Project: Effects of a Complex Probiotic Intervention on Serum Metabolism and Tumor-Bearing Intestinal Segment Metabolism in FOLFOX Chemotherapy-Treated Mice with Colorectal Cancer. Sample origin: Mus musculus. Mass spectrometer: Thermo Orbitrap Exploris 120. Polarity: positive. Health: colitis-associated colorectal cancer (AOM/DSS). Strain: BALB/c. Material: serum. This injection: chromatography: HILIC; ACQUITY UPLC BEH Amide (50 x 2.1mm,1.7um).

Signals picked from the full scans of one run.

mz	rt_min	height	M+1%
161.198	3.24	3.2e5	-
179.024	3.24	1.5e5	-
123.088	3.24	1.5e5	-
141.005	3.24	7.6e4	-
280.162	3.24	7.1e4	-
758.569	3.24	6.4e4	-
168.251	3.25	1.3e6	-
166.086	3.25	6.5e5	-
83.120	3.25	2.3e5	-
146.081	3.25	1.6e5	-
86.129	3.25	1.2e5	-
526.431	3.25	9.1e4	-
584.473	3.25	8.0e4	-
628.500	3.25	6.8e4	-
120.102	3.26	1.6e6	-
196.097	3.26	3.2e5	-
205.086	3.26	8.9e4	-
102.055	3.26	7.3e4	-
88.022	3.26	6.5e4	-
87.136	3.26	5.9e4	-
126.102	3.27	3.1e6	-
143.081	3.27	2.9e6	-
144.927	3.27	8.1e5	-
262.981	3.29	6.6e5	-
820.920	3.30	3.0e6	-
861.920	3.30	3.0e6	-
943.924	3.30	2.9e6	-
996.906	3.30	2.3e6	-
284.972	3.30	1.1e6	-
448.978	3.30	6.4e5	-
908.984	3.31	2.9e6	-
1166.472	3.31	1.8e6	-
299.009	3.31	1.1e6	-
498.969	3.31	1.1e6	-
486.488	3.31	1.0e6	-
474.000	3.31	8.1e5	-
82.664	3.31	7.9e5	-
91.776	3.31	7.8e5	-
271.973	3.31	7.0e5	-
186.981	3.31	5.5e5	-
